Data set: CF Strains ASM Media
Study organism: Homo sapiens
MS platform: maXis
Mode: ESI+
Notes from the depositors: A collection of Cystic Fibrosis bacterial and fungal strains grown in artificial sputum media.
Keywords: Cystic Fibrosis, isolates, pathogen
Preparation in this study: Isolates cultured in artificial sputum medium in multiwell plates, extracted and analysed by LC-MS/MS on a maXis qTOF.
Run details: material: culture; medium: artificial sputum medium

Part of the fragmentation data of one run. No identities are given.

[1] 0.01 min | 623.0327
{623.032, 1000}
{540.007, 853}
{558.018, 401}
{475.995, 357}
{477.992, 258}
{413.979, 243}
{455.992, 219}
{290.928, 161}
{391.973, 159}
{395.969, 148}
{353.952, 132}
{478.993, 131}
{287.949, 120}
{433.989, 113}
{393.970, 112}
{351.968, 105}
{354.939, 101}
{349.960, 96}
{476.995, 96}
{373.974, 92}
{415.974, 86}
{392.230, 80}
{228.972, 79}
{183.016, 72}
{541.001, 69}
{394.992, 63}
{310.991, 62}
{332.934, 62}

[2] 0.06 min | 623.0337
{540.008, 1000}
{623.034, 910}
{558.018, 447}
{455.992, 331}
{477.993, 295}
{475.993, 280}
{415.981, 194}
{331.957, 188}
{413.979, 180}
{247.934, 171}
{204.981, 170}
{125.992, 152}
{393.972, 129}
{353.957, 126}
{456.992, 116}
{311.955, 99}
{391.966, 95}
{269.946, 92}
{270.990, 91}
{344.002, 91}
{208.973, 90}
{55.029, 87}
{541.017, 87}
{495.996, 84}
{457.989, 77}
{233.005, 76}
{158.968, 75}
{340.898, 73}

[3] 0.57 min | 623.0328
{540.008, 1000}
{623.034, 747}
{477.989, 374}
{558.017, 338}
{455.987, 315}
{475.989, 281}
{541.011, 186}
{413.978, 154}
{393.974, 152}
{391.975, 145}
{329.961, 117}
{415.975, 117}
{352.946, 116}
{125.990, 108}
{331.952, 106}
{371.973, 106}
{457.980, 103}
{274.935, 102}
{540.128, 101}
{288.936, 98}
{208.053, 91}
{311.001, 90}
{168.003, 87}
{164.930, 84}
{351.963, 82}
{124.002, 79}
{336.982, 79}
{424.685, 79}

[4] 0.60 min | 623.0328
{623.033, 1000}
{477.989, 664}
{540.004, 661}
{558.015, 437}
{475.992, 267}
{393.977, 234}
{541.010, 198}
{269.937, 181}
{351.964, 135}
{415.970, 123}
{456.996, 123}
{289.951, 122}
{455.987, 92}
{290.925, 90}
{331.952, 89}
{478.987, 89}
{559.024, 89}
{186.963, 86}
{351.866, 83}
{287.953, 76}
{245.942, 73}
{252.924, 73}
{188.009, 72}
{208.969, 71}
{276.086, 69}
{414.966, 69}
{500.118, 69}
{333.960, 68}

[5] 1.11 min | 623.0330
{540.006, 1000}
{623.032, 804}
{558.018, 365}
{477.991, 320}
{475.998, 228}
{541.007, 214}
{455.991, 206}
{393.977, 197}
{413.982, 187}
{373.964, 136}
{415.982, 114}
{414.973, 112}
{331.958, 111}
{353.955, 104}
{204.974, 90}
{391.970, 77}
{123.997, 76}
{246.922, 72}
{226.982, 69}
{267.936, 68}
{323.330, 67}
{333.945, 63}
{289.944, 62}
{140.878, 60}
{314.970, 60}
{355.958, 59}
{542.012, 59}
{283.287, 58}

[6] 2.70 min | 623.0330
{623.033, 1000}
{540.009, 739}
{393.974, 347}
{331.958, 333}
{455.990, 252}
{558.017, 229}
{351.961, 208}
{541.016, 184}
{475.993, 174}
{477.992, 163}
{395.969, 155}
{187.075, 142}
{191.007, 138}
{556.025, 123}
{274.932, 121}
{439.223, 119}
{291.940, 117}
{312.998, 117}
{490.153, 117}
{209.947, 116}
{398.229, 116}
{503.137, 116}
{209.121, 114}
{478.079, 114}
{152.058, 112}
{257.121, 112}
{349.963, 112}
{237.236, 110}

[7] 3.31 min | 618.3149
{540.004, 1000}
{477.988, 757}
{227.106, 611}
{342.167, 421}
{393.968, 404}
{286.134, 332}
{415.973, 282}
{558.018, 279}
{116.070, 257}
{125.997, 243}
{479.387, 243}
{188.008, 239}
{277.153, 239}
{324.156, 239}
{541.005, 236}
{240.298, 229}
{475.988, 229}
{287.299, 218}
{205.090, 214}
{249.148, 214}
{359.157, 214}
{540.123, 214}
{296.197, 211}
{88.037, 207}
{136.078, 207}
{146.975, 207}
{287.959, 204}
{391.968, 204}

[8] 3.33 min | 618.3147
{540.008, 1000}
{227.105, 909}
{342.168, 801}
{199.107, 655}
{249.163, 516}
{477.991, 394}
{558.012, 342}
{455.242, 328}
{351.969, 265}
{367.946, 261}
{101.073, 240}
{133.087, 240}
{228.107, 237}
{455.990, 237}
{190.102, 233}
{204.010, 233}
{331.961, 233}
{136.081, 230}
{229.980, 230}
{279.066, 230}
{433.215, 230}
{516.272, 230}
{343.162, 223}
{279.129, 219}
{478.064, 219}
{212.770, 216}
{269.996, 213}
{349.982, 209}

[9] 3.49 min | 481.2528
{252.122, 1000}
{139.037, 264}
{102.054, 127}
{238.121, 126}
{325.080, 120}
{104.105, 119}
{235.152, 119}
{240.138, 117}
{274.075, 112}
{305.097, 110}
{253.076, 106}
{337.095, 104}
{437.258, 103}
{234.117, 101}
{296.002, 101}
{126.061, 99}
{386.226, 99}
{66.068, 97}
{224.009, 97}
{95.050, 96}
{252.167, 96}
{161.088, 92}
{258.116, 92}
{154.086, 90}
{239.125, 90}
{235.116, 89}
{256.070, 89}
{342.040, 89}

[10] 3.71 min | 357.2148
{261.023, 1000}
{355.066, 616}
{273.089, 298}
{262.028, 260}
{202.105, 247}
{197.063, 204}
{153.002, 180}
{274.101, 179}
{216.120, 131}
{182.100, 127}
{81.074, 121}
{142.095, 121}
{159.065, 116}
{210.177, 113}
{124.081, 109}
{170.068, 109}
{218.877, 109}
{246.098, 109}
{109.035, 108}
{152.075, 106}
{181.065, 106}
{224.122, 106}
{162.076, 104}
{232.089, 104}
{250.971, 104}
{251.169, 104}
{270.032, 103}
{276.076, 101}

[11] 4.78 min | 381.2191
{381.219, 1000}
{224.095, 522}
{225.099, 230}
{210.076, 161}
{115.055, 149}
{197.074, 149}
{215.090, 149}
{261.207, 139}
{363.215, 139}
{202.106, 137}
{237.070, 137}
{215.067, 132}
{179.057, 130}
{239.107, 130}
{333.143, 130}
{363.259, 130}
{207.025, 128}
{185.070, 122}
{379.133, 116}
{177.081, 114}
{220.963, 114}
{234.202, 114}
{309.081, 114}
{216.068, 112}
{293.167, 112}
{289.976, 110}
{137.007, 108}
{316.142, 108}

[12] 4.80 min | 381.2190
{381.220, 1000}
{224.099, 389}
{157.087, 206}
{238.111, 197}
{225.103, 167}
{196.103, 148}
{179.072, 144}
{239.116, 135}
{363.206, 135}
{114.893, 133}
{252.087, 129}
{237.101, 120}
{122.065, 118}
{364.216, 118}
{191.032, 112}
{188.090, 110}
{157.042, 109}
{305.134, 109}
{333.208, 105}
{188.032, 103}
{170.091, 101}
{209.068, 99}
{183.075, 97}
{223.940, 97}
{224.994, 97}
{207.062, 96}
{233.193, 96}
{220.110, 92}

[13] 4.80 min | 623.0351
{540.006, 1000}
{623.031, 993}
{477.986, 513}
{558.012, 328}
{329.961, 254}
{393.980, 252}
{475.994, 212}
{331.955, 194}
{456.007, 192}
{503.279, 176}
{139.034, 155}
{541.010, 150}
{207.056, 146}
{404.888, 146}
{566.369, 146}
{126.991, 141}
{475.689, 141}
{247.928, 139}
{457.994, 139}
{151.147, 136}
{321.024, 136}
{333.979, 136}
{520.177, 136}
{266.931, 134}
{425.020, 134}
{116.072, 132}
{267.968, 132}
{269.941, 127}

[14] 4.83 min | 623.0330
{623.034, 1000}
{540.011, 346}
{415.962, 319}
{289.944, 236}
{475.997, 227}
{477.991, 189}
{399.944, 187}
{191.963, 180}
{455.986, 176}
{413.985, 164}
{351.963, 161}
{147.093, 157}
{304.167, 151}
{245.939, 144}
{558.023, 144}
{269.066, 142}
{137.053, 136}
{397.301, 136}
{414.964, 136}
{539.012, 136}
{241.946, 134}
{619.673, 132}
{405.101, 130}
{455.739, 130}
{330.998, 127}
{371.221, 127}
{248.004, 125}
{102.070, 121}

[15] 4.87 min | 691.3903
{357.191, 1000}
{211.135, 160}
{169.049, 109}
{358.193, 102}
{352.188, 85}
{147.072, 81}
{379.180, 81}
{493.994, 79}
{470.161, 78}
{212.148, 71}
{395.220, 71}
{435.249, 68}
{498.045, 68}
{307.201, 65}
{241.014, 64}
{282.822, 63}
{260.845, 62}
{359.186, 62}
{295.142, 59}
{360.385, 58}
{534.185, 58}
{337.151, 57}
{360.277, 56}
{429.170, 56}
{279.110, 55}
{318.047, 55}
{345.039, 55}
{410.138, 55}

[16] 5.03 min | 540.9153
{379.038, 1000}
{381.034, 812}
{352.949, 687}
{354.944, 554}
{540.914, 496}
{153.001, 444}
{210.067, 313}
{382.034, 303}
{353.947, 260}
{355.957, 242}
{538.918, 224}
{211.073, 202}
{202.954, 161}
{155.085, 143}
{143.097, 137}
{100.038, 135}
{380.695, 131}
{155.001, 129}
{287.976, 127}
{210.114, 123}
{217.209, 123}
{462.948, 123}
{447.922, 121}
{301.155, 119}
{184.088, 115}
{402.840, 111}
{136.003, 103}
{182.076, 103}

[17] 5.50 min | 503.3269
{260.166, 1000}
{244.172, 896}
{245.178, 513}
{261.174, 304}
{260.200, 223}
{293.100, 176}
{172.065, 172}
{91.058, 160}
{110.064, 155}
{250.069, 144}
{307.059, 141}
{250.899, 135}
{471.218, 135}
{184.088, 132}
{464.267, 130}
{172.085, 128}
{230.038, 128}
{243.995, 125}
{414.105, 125}
{286.854, 123}
{320.901, 121}
{358.167, 121}
{392.227, 116}
{162.054, 114}
{327.004, 114}
{263.165, 111}
{242.154, 109}
{318.101, 109}

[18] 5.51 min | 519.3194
{260.168, 1000}
{261.171, 421}
{243.018, 105}
{203.111, 98}
{402.856, 94}
{371.204, 85}
{190.958, 82}
{226.997, 82}
{262.172, 82}
{403.176, 82}
{336.064, 81}
{519.318, 79}
{425.169, 78}
{301.079, 76}
{141.092, 75}
{338.126, 75}
{300.910, 74}
{407.831, 72}
{352.151, 71}
{119.088, 69}
{172.076, 68}
{145.015, 66}
{256.933, 66}
{503.285, 65}
{154.947, 63}
{429.175, 63}
{482.015, 63}
{277.177, 62}

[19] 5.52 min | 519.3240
{260.167, 1000}
{261.169, 371}
{157.987, 121}
{320.850, 98}
{353.028, 98}
{123.086, 95}
{425.066, 94}
{58.892, 91}
{221.097, 86}
{288.044, 85}
{341.206, 85}
{203.182, 83}
{162.066, 80}
{257.839, 79}
{360.141, 79}
{187.102, 78}
{501.182, 78}
{123.124, 76}
{272.110, 76}
{433.224, 75}
{201.999, 73}
{260.203, 73}
{400.140, 73}
{430.972, 73}
{212.997, 72}
{275.169, 72}
{181.120, 70}
{121.105, 69}

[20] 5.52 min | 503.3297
{244.171, 1000}
{260.168, 750}
{261.168, 460}
{260.203, 381}
{245.174, 199}
{207.761, 152}
{372.947, 152}
{292.059, 145}
{353.233, 145}
{206.094, 135}
{323.137, 135}
{250.106, 133}
{328.883, 133}
{456.962, 133}
{318.310, 126}
{162.056, 122}
{199.094, 122}
{261.082, 122}
{204.152, 119}
{90.006, 117}
{313.223, 117}
{395.070, 117}
{175.108, 107}
{335.331, 107}
{111.881, 105}
{160.912, 105}
{170.927, 105}
{293.144, 105}

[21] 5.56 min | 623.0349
{623.032, 1000}
{621.420, 860}
{540.005, 766}
{477.992, 398}
{558.012, 382}
{455.995, 284}
{475.998, 225}
{621.520, 195}
{274.935, 183}
{393.966, 181}
{415.978, 178}
{395.970, 173}
{391.977, 147}
{292.929, 133}
{413.981, 129}
{352.023, 127}
{353.952, 126}
{149.014, 122}
{112.992, 120}
{620.673, 119}
{414.956, 117}
{191.093, 110}
{270.934, 110}
{351.177, 110}
{548.159, 108}
{354.930, 106}
{566.990, 106}
{432.851, 105}

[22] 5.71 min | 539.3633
{270.188, 1000}
{184.074, 168}
{270.231, 148}
{351.229, 118}
{370.042, 114}
{424.976, 112}
{433.203, 105}
{481.199, 102}
{240.764, 98}
{197.806, 96}
{401.207, 96}
{288.932, 93}
{443.302, 93}
{445.251, 93}
{272.196, 91}
{306.059, 91}
{271.226, 89}
{308.153, 88}
{491.805, 88}
{299.065, 86}
{319.161, 86}
{302.049, 82}
{277.045, 80}
{384.993, 80}
{151.081, 79}
{517.193, 79}
{176.072, 77}
{272.228, 77}

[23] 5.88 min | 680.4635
{680.459, 1000}
{622.034, 632}
{437.190, 541}
{547.075, 291}
{223.117, 277}
{157.132, 264}
{396.216, 264}
{239.067, 255}
{264.268, 250}
{664.588, 250}
{245.154, 245}
{454.198, 241}
{273.177, 236}
{177.110, 232}
{344.227, 232}
{355.958, 232}
{587.261, 232}
{383.726, 227}
{520.926, 227}
{524.986, 227}
{214.185, 223}
{173.997, 218}
{274.177, 218}
{310.958, 214}
{332.186, 214}
{457.196, 214}
{530.259, 214}
{279.113, 205}

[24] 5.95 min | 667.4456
{353.201, 1000}
{335.191, 426}
{371.208, 280}
{350.200, 220}
{351.193, 209}
{352.209, 209}
{631.428, 193}
{351.157, 145}
{354.203, 138}
{359.218, 114}
{337.242, 100}
{629.414, 98}
{181.074, 92}
{372.209, 92}
{234.095, 89}
{481.124, 89}
{349.199, 88}
{183.179, 85}
{353.153, 85}
{280.805, 81}
{333.277, 80}
{277.150, 78}
{528.328, 78}
{336.242, 77}
{378.142, 77}
{357.213, 76}
{283.149, 75}
{413.291, 75}

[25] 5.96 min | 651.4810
{337.237, 1000}
{338.240, 303}
{335.220, 106}
{319.227, 47}
{339.245, 31}
{336.223, 30}
{353.204, 23}
{320.226, 18}
{337.095, 17}
{316.959, 16}
{305.823, 13}
{168.070, 12}
{241.884, 12}
{341.170, 11}
{260.165, 11}
{335.257, 11}
{323.316, 11}
{453.188, 11}
{186.037, 10}
{202.101, 10}
{235.125, 10}
{304.371, 10}
{118.897, 10}

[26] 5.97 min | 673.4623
{359.214, 1000}
{341.207, 374}
{337.233, 368}
{360.226, 231}
{342.218, 222}
{233.178, 156}
{95.050, 139}
{380.214, 129}
{337.186, 125}
{357.193, 125}
{131.031, 120}
{312.191, 120}
{542.940, 114}
{258.183, 108}
{309.263, 108}
{345.257, 108}
{175.134, 99}
{424.189, 99}
{464.107, 99}
{486.915, 99}
{131.076, 97}
{422.218, 97}
{262.079, 95}
{338.004, 95}
{356.228, 95}
{341.382, 93}
{347.280, 93}
{273.989, 91}

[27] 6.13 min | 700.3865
{286.182, 1000}
{287.187, 248}
{437.194, 183}
{438.193, 144}
{216.112, 79}
{97.863, 66}
{129.059, 66}
{268.011, 63}
{284.200, 63}
{285.298, 63}
{157.139, 61}
{184.077, 59}
{286.141, 59}
{309.260, 59}
{81.033, 56}
{263.948, 55}
{200.111, 54}
{271.222, 54}
{168.011, 53}
{268.307, 53}
{288.212, 53}
{284.841, 52}
{639.031, 51}
{198.091, 50}
{524.120, 49}
{299.309, 48}
{275.017, 47}
{509.206, 47}

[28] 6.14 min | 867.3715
{453.173, 1000}
{454.173, 382}
{455.170, 171}
{451.345, 104}
{535.099, 103}
{656.979, 96}
{703.878, 92}
{151.005, 89}
{254.970, 89}
{679.148, 89}
{140.065, 87}
{437.184, 87}
{458.676, 87}
{137.063, 86}
{300.317, 86}
{453.120, 86}
{666.439, 82}
{452.190, 81}
{629.659, 81}
{777.045, 81}
{618.095, 79}
{777.373, 79}
{601.514, 77}
{424.250, 76}
{606.546, 76}
{611.486, 74}
{783.054, 74}
{191.024, 72}

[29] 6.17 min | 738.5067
{437.195, 1000}
{438.200, 718}
{738.502, 473}
{324.141, 215}
{325.318, 168}
{644.027, 155}
{323.306, 153}
{439.195, 125}
{476.905, 123}
{299.305, 122}
{187.077, 120}
{241.174, 118}
{610.022, 116}
{351.214, 114}
{226.153, 110}
{374.899, 110}
{341.235, 109}
{555.003, 101}
{626.416, 101}
{466.792, 99}
{607.075, 99}
{647.011, 99}
{270.114, 96}
{643.088, 96}
{415.214, 94}
{438.273, 94}
{153.094, 92}
{184.074, 92}

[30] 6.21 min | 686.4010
{272.202, 1000}
{270.187, 566}
{273.206, 436}
{271.191, 78}
{431.091, 70}
{243.085, 69}
{139.992, 64}
{131.008, 62}
{216.916, 61}
{249.829, 59}
{408.063, 59}
{275.280, 58}
{275.217, 57}
{292.164, 57}
{272.256, 56}
{326.737, 56}
{107.052, 55}
{274.206, 55}
{275.841, 54}
{255.116, 52}
{423.100, 52}
{151.017, 51}
{384.220, 51}
{204.109, 49}
{367.164, 49}
{497.206, 49}
{366.939, 48}
{299.304, 46}
